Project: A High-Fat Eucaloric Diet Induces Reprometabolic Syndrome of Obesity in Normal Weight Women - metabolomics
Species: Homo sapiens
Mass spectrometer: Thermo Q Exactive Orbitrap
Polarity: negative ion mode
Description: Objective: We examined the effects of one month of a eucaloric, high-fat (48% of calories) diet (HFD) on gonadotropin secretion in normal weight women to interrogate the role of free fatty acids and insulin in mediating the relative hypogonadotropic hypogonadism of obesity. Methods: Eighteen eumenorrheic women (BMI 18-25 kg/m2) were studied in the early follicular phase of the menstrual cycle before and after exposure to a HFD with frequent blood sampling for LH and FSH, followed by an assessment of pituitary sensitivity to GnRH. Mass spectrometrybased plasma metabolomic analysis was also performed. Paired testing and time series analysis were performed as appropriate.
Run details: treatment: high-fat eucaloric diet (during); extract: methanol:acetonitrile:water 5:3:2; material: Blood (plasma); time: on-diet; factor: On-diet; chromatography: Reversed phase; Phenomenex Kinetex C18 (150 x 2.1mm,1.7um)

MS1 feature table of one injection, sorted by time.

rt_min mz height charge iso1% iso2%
2.84 136.014 6.4e4 - - -
2.84 290.116 6.3e4 - - -
2.84 169.061 6.1e4 - - -
2.85 127.050 1.7e5 - - -
2.85 307.143 8.3e4 - - -
2.85 284.127 8.3e4 - - -
2.85 292.132 8.0e4 - - -
2.85 172.051 7.3e4 - - -
2.85 258.100 7.0e4 - - -
2.85 269.249 6.8e4 - - -
2.85 722.514 5.6e4 - - -
2.85 194.905 8.2e4 - - -
2.85 101.034 7.8e4 - - -
2.85 213.078 7.0e4 - - -
2.85 132.922 6.5e4 - - -
2.85 203.068 6.0e4 - - -
2.85 127.014 5.7e4 - - -
2.86 593.373 3.3e5 - - -
2.86 392.309 2.5e5 - - -
2.86 802.561 2.0e5 - - -
2.86 375.269 1.4e5 - - -
2.86 535.406 1.2e5 - - -
2.86 785.671 1.0e5 - - -
2.86 844.607 1.0e5 - - -
2.86 805.580 8.3e4 - - -
2.86 922.492 8.1e4 - - -
2.86 148.087 7.8e4 - - -
2.86 830.593 7.3e4 - - -
2.86 582.378 7.0e4 - - -
2.86 615.361 6.6e4 - - -
2.86 217.854 8.6e4 - - -
2.86 129.975 7.1e4 - - -
2.86 198.931 4.8e4 - - -
2.87 474.388 7.3e4 - - -
2.87 688.582 1.1e5 - - -
2.88 113.071 8.3e4 - - -
2.88 123.038 8.1e4 - - -
2.88 141.029 6.8e4 - - -
2.89 473.385 1.9e5 - - -
2.89 415.322 1.2e5 - - -
2.89 418.344 6.4e4 - - -
2.90 106.044 1.1e5 - - -
2.90 201.957 6.0e4 - - -
2.90 329.288 2.5e5 - - -
2.91 118.003 1.1e5 - - -
2.91 169.061 7.9e4 - - -
2.91 332.138 7.5e4 - - -
2.91 259.095 6.8e4 - - -
2.91 212.069 5.5e4 - - -
2.91 465.359 7.0e4 - - -
2.92 389.283 2.0e5 - - -
2.92 779.572 1.5e5 - - -
2.92 790.563 1.0e5 - - -
2.92 281.127 9.3e4 - - -
2.92 611.330 2.6e5 1 48 -
2.92 701.537 1.3e5 1 44 -
2.92 551.363 1.2e5 - - -
2.92 341.270 1.1e5 - - -
2.92 340.204 1.0e5 - - -
2.92 657.336 8.3e4 - - -
2.92 230.068 6.3e4 - - -
2.93 389.336 2.1e5 - - -
2.93 389.289 1.1e5 - - -
2.93 672.353 5.2e4 - - -
2.94 778.566 2.1e5 - - -
2.94 817.580 1.7e5 - - -
2.94 598.371 1.4e5 - - -
2.94 270.111 1.3e5 - - -
2.94 451.326 8.3e4 - - -
2.94 124.058 7.6e4 - - -
2.94 765.554 5.6e4 - - -
2.94 751.549 2.8e5 - - -
2.94 716.524 2.4e5 - - -
2.94 700.529 2.0e5 - - -
2.94 101.034 7.4e4 - - -
2.94 319.143 7.4e4 - - -
2.94 863.564 6.3e4 - - -
2.94 613.384 5.9e4 - - -
2.95 290.116 1.0e5 - - -
2.95 154.040 8.4e4 - - -
2.96 152.082 1.2e5 - - -
2.96 262.085 5.8e4 - - -
2.96 160.051 4.4e5 - - -
2.96 66.008 4.2e5 - - -
2.96 94.040 4.0e5 - - -
2.96 89.013 4.0e5 - - -
2.96 116.923 3.9e5 - - -
2.96 158.071 3.6e5 - - -
2.96 133.040 3.6e5 - - -
2.96 119.060 3.5e5 - - -
2.96 178.061 3.4e5 - - -
2.96 164.046 3.1e5 - - -
2.96 164.082 3.0e5 - - -
2.96 67.029 2.8e5 - - -
2.96 96.008 2.7e5 - - -
2.96 81.044 2.6e5 - - -
2.96 135.055 2.5e5 - - -
2.96 166.061 2.4e5 - - -
2.96 112.050 2.3e5 - - -
2.96 123.066 2.3e5 - - -
2.96 193.072 2.2e5 - - -
2.96 152.045 2.1e5 - - -
2.96 122.071 2.0e5 - - -
2.96 242.176 1.9e5 - - -
2.96 110.071 1.7e5 - - -
2.96 111.055 1.7e5 - - -
2.96 192.077 1.6e5 - - -
2.96 93.044 1.6e5 - - -
2.96 176.082 1.5e5 - - -
2.96 199.098 1.5e5 - - -
2.96 164.057 1.5e5 - - -
2.96 219.088 1.4e5 - - -
2.96 100.039 1.4e5 - - -
2.96 229.121 1.4e5 - - -
2.96 94.028 1.3e5 - - -
2.96 268.095 1.3e5 - - -
2.96 178.073 1.3e5 - - -
2.96 145.059 1.3e5 - - -
2.96 190.061 1.2e5 - - -
2.96 137.071 1.1e5 - - -
2.96 137.082 1.1e5 - - -
2.96 263.105 1.1e5 - - -
2.96 168.077 1.0e5 - - -
2.96 128.024 1.0e5 - - -
2.96 185.065 1.0e5 - - -
2.96 236.094 9.7e4 - - -
2.96 213.078 9.5e4 - - -
2.96 176.065 8.9e4 - - -
2.96 116.961 8.9e4 - - -
2.96 214.084 8.8e4 - - -
2.96 141.066 8.5e4 - - -
2.96 207.088 8.5e4 - - -
2.96 163.098 8.3e4 - - -
2.96 296.127 8.0e4 - - -
2.96 317.127 7.8e4 - - -
2.96 218.068 6.8e4 - - -
2.97 119.035 4.3e5 - - -
2.97 137.034 2.7e5 - - -
2.97 203.093 2.3e5 - - -
2.97 201.078 2.3e5 - - -
2.97 174.066 2.1e5 - - -
2.97 154.061 1.6e5 - - -
2.97 180.077 1.6e5 - - -
2.97 116.934 1.1e5 - - -
2.97 235.074 8.3e4 - - -
2.97 65.059 1.8e5 - - -
2.98 495.318 2.3e5 - - -
2.98 367.262 2.0e5 - - -
2.98 777.565 1.8e5 - - -
2.98 663.506 1.8e5 - - -
2.98 862.554 1.2e5 - - -
2.98 717.528 1.2e5 - - -
2.98 411.348 9.9e4 - - -
2.98 312.255 6.5e4 - - -
2.98 557.458 6.5e4 - - -
2.98 323.221 4.4e5 1 22 -
2.98 807.603 2.3e5 1 57 -
2.98 540.435 2.1e5 - - -
2.98 85.003 2.0e5 - - -
2.98 84.019 1.6e5 - - -
2.98 307.143 1.4e5 - - -
2.98 77.013 1.3e5 - - -
2.98 353.281 1.3e5 - - -
2.98 179.093 1.2e5 - - -
2.98 339.266 1.2e5 - - -
2.98 194.049 1.1e5 - - -
2.98 206.068 1.0e5 - - -
2.98 190.109 9.4e4 - - -
2.98 212.069 9.1e4 - - -
2.98 231.088 8.8e4 - - -
2.98 116.893 8.5e4 - - -
2.98 163.025 6.9e4 - - -
2.99 729.626 3.6e5 1 62 -
2.99 727.548 3.4e5 1 26 -
2.99 112.998 1.3e5 - - -
2.99 279.233 1.1e5 - - -
2.99 573.453 1.0e5 - - -
2.99 108.046 9.3e4 - - -
2.99 417.341 3.8e5 1 24 -
2.99 559.471 2.8e5 1 32 -
2.99 326.188 1.8e5 - - -
2.99 447.348 1.7e5 - - -
3.00 133.014 1.5e5 - - -
3.00 292.132 1.4e5 - - -
3.00 131.060 1.4e5 - - -
3.00 156.030 9.4e4 - - -
3.00 213.097 7.2e4 - - -
3.00 116.923 3.7e5 - - -
3.01 317.226 2.0e5 - - -
3.01 473.364 1.2e5 - - -
3.01 752.555 1.2e5 - - -
3.01 815.609 1.1e5 - - -
3.02 755.642 4.4e5 1 59 -
3.02 349.236 4.2e5 1 23 -
3.02 67.950 3.7e5 - - -
3.02 833.619 2.2e5 1 83 -
3.02 744.554 1.6e5 - - -
3.02 689.521 1.3e5 - - -
3.02 67.949 1.2e5 - - -
3.02 365.281 1.0e5 - - -
3.02 117.931 9.9e4 - - -
3.02 363.252 4.0e5 1 26 -
3.02 341.270 2.8e5 - - -
3.02 400.297 2.5e5 - - -
3.02 379.297 2.4e5 - - -
3.02 393.313 1.6e5 - - -
3.02 418.308 1.6e5 - - -
3.02 521.334 1.6e5 - - -
3.02 443.356 1.6e5 - - -
3.02 226.073 1.5e5 - - -
3.02 68.062 1.5e5 - - -
3.02 346.287 1.5e5 - - -
3.02 421.167 1.3e5 - - -
3.02 217.073 1.2e5 - - -
3.02 415.308 1.2e5 - - -
3.02 215.093 1.1e5 - - -
3.03 214.109 2.7e5 - - -
3.03 149.082 2.5e5 - - -
3.03 253.121 2.0e5 - - -
3.03 317.127 1.1e5 - - -
3.03 309.122 8.8e4 - - -
3.03 293.179 7.4e4 - - -
3.03 240.100 4.4e5 - - -
3.03 214.073 4.4e5 - - -
3.03 204.089 4.1e5 - - -
3.03 264.100 4.1e5 - - -
3.03 229.084 3.6e5 - - -
3.03 251.105 3.5e5 - - -
3.03 243.100 3.4e5 - - -
3.03 176.093 3.4e5 - - -
3.03 265.148 3.3e5 - - -
3.03 224.094 3.3e5 - - -
3.03 191.093 3.3e5 - - -
3.03 215.105 3.3e5 - - -
3.03 140.045 3.1e5 - - -
3.03 254.116 3.1e5 - - -
3.03 228.089 2.9e5 - - -
3.03 255.100 2.7e5 - - -
3.03 230.104 2.7e5 - - -
3.03 241.121 2.6e5 - - -
3.03 121.059 2.6e5 - - -
3.03 278.116 2.5e5 - - -
3.03 218.104 2.5e5 - - -
3.03 197.083 2.4e5 - - -
3.03 222.078 2.3e5 - - -
3.03 151.061 2.2e5 - - -
3.03 202.109 2.2e5 - - -
3.03 305.127 2.2e5 - - -
3.03 257.116 2.1e5 - - -
3.03 189.089 2.1e5 - - -
3.03 175.098 2.1e5 - - -
3.03 117.044 2.1e5 - - -
3.03 199.062 2.1e5 - - -
3.03 226.109 2.0e5 - - -
3.03 861.550 2.0e5 - - -
3.03 195.067 1.8e5 - - -
3.03 282.111 1.7e5 - - -
3.03 170.071 1.7e5 - - -
3.03 253.084 1.6e5 - - -
3.03 231.100 1.6e5 - - -
3.03 229.121 1.6e5 - - -
3.03 242.105 1.5e5 - - -
3.03 245.116 1.5e5 - - -
3.03 268.132 1.5e5 - - -
3.03 296.126 1.4e5 - - -
3.03 276.100 1.4e5 - - -
3.03 232.084 1.4e5 - - -
3.03 176.046 1.4e5 - - -
3.03 192.088 1.4e5 - - -
3.03 238.110 1.3e5 - - -
3.03 244.084 1.3e5 - - -
3.03 236.094 1.3e5 - - -
3.03 269.116 1.3e5 - - -
3.03 129.045 1.3e5 - - -
3.03 265.121 1.3e5 - - -
3.03 332.138 1.2e5 - - -
3.03 449.364 1.2e5 - - -
3.03 267.111 1.2e5 - - -
3.03 256.096 1.2e5 - - -
3.03 213.078 1.2e5 - - -
3.03 160.087 1.1e5 - - -
3.03 218.068 1.1e5 - - -
3.03 137.082 1.1e5 - - -
3.03 246.100 1.0e5 - - -
3.03 185.027 1.0e5 - - -
3.03 290.116 9.9e4 - - -
3.03 100.003 9.4e4 - - -
3.03 294.111 9.3e4 - - -
3.03 239.068 8.3e4 - - -
3.03 344.138 8.1e4 - - -
3.04 776.562 3.1e5 - - -
3.04 221.104 9.6e4 - - -
3.04 804.576 9.3e4 - - -
3.04 389.275 7.8e4 - - -
3.05 116.034 6.5e4 - - -
3.05 580.361 1.0e5 - - -
3.06 128.034 2.0e5 - - -
3.06 594.376 1.2e5 - - -
3.06 817.580 1.1e5 - - -
3.06 375.269 1.0e5 - - -
3.06 728.553 1.0e5 - - -
3.06 139.061 8.2e4 - - -
3.06 298.156 7.4e4 - - -
3.06 389.344 7.4e4 - - -
3.06 97.328 7.3e4 - - -
3.06 92.032 1.4e5 - - -
3.06 493.390 1.2e5 - - -
3.06 110.023 8.7e4 - - -
3.06 239.060 8.4e4 - - -
3.06 149.035 7.6e4 - - -
3.07 119.035 3.5e5 - - -
3.07 389.283 1.6e5 - - -
3.07 551.363 1.5e5 - - -
3.07 468.289 1.0e5 - - -
3.07 688.581 9.8e4 - - -
3.07 447.348 8.6e4 - - -
3.08 267.233 1.4e5 - - -
3.08 156.030 1.2e5 - - -
3.08 185.066 1.0e5 - - -
3.08 124.998 8.2e4 - - -
3.08 144.030 6.9e4 - - -
3.08 259.095 6.5e4 - - -
3.09 885.550 3.5e5 1 58 -
3.09 362.286 1.8e5 - - -
3.09 671.351 1.6e5 1 47 -
3.09 793.581 1.4e5 - - -
3.09 842.585 1.4e5 - - -
3.09 285.083 1.1e5 - - -
3.09 804.576 8.8e4 - - -
3.09 780.574 6.6e4 - - -
3.09 474.388 6.6e4 - - -
3.09 611.384 3.8e5 1 44 -
3.09 701.594 2.6e5 1 67 -
3.09 389.336 1.9e5 - - -
3.09 479.374 1.2e5 - - -
3.09 375.319 9.3e4 - - -
3.09 557.458 7.7e4 - - -
3.10 248.080 9.2e4 - - -
3.10 140.024 6.8e4 - - -
3.10 143.107 6.0e4 - - -
3.10 297.153 3.7e5 - - -
3.10 534.354 2.4e5 - - -
3.10 312.172 2.1e5 - - -
3.10 389.330 1.4e5 - - -
3.10 451.325 1.1e5 - - -
3.10 820.607 9.2e4 - - -
3.10 365.219 8.1e4 - - -
3.11 119.035 3.8e5 - - -
3.11 114.008 8.3e4 - - -
3.12 159.942 6.8e4 - - -
3.12 93.019 7.0e4 - - -
3.12 168.077 6.8e4 - - -
3.13 106.036 4.2e5 - - -
3.13 116.924 3.6e5 - - -
3.13 389.283 1.4e5 - - -
3.13 598.371 1.1e5 - - -
3.13 133.943 1.1e5 - - -
3.13 100.003 8.4e4 - - -
3.13 128.024 8.2e4 - - -
3.13 867.595 7.8e4 - - -
3.13 139.069 6.3e4 - - -
3.13 702.543 6.1e4 - - -
3.13 171.138 5.8e4 - - -
3.13 112.014 5.7e4 - - -
3.13 119.035 4.4e5 - - -
3.13 187.062 4.1e5 - - -
3.13 135.944 2.5e5 - - -
3.13 164.065 1.7e5 - - -
3.13 280.132 1.6e5 - - -
3.13 226.092 1.4e5 - - -
3.13 240.089 1.2e5 - - -
3.13 263.105 1.1e5 - - -
3.13 317.127 1.0e5 - - -
3.13 152.082 1.0e5 - - -
3.13 239.069 9.8e4 - - -
3.13 185.070 9.6e4 - - -
3.13 239.060 9.6e4 - - -
3.13 117.931 8.9e4 - - -
3.13 224.069 8.8e4 - - -
3.13 657.335 8.7e4 - - -
3.13 141.066 8.3e4 - - -
3.13 92.013 7.7e4 - - -
3.13 238.110 7.6e4 - - -
3.13 207.088 6.9e4 - - -
3.14 115.029 2.7e5 - - -
3.14 180.033 2.5e5 - - -
3.14 242.116 2.2e5 - - -
3.14 292.132 1.4e5 - - -
3.14 190.061 1.3e5 - - -
3.14 172.051 1.2e5 - - -
3.14 167.035 1.0e5 - - -
3.14 106.028 1.0e5 - - -
3.14 256.132 8.6e4 - - -
3.14 320.138 8.5e4 - - -
3.14 148.014 8.3e4 - - -
3.14 147.075 8.2e4 - - -
3.14 112.039 7.6e4 - - -
3.14 540.436 7.5e4 - - -
3.14 169.061 7.2e4 - - -
3.14 132.030 7.1e4 - - -
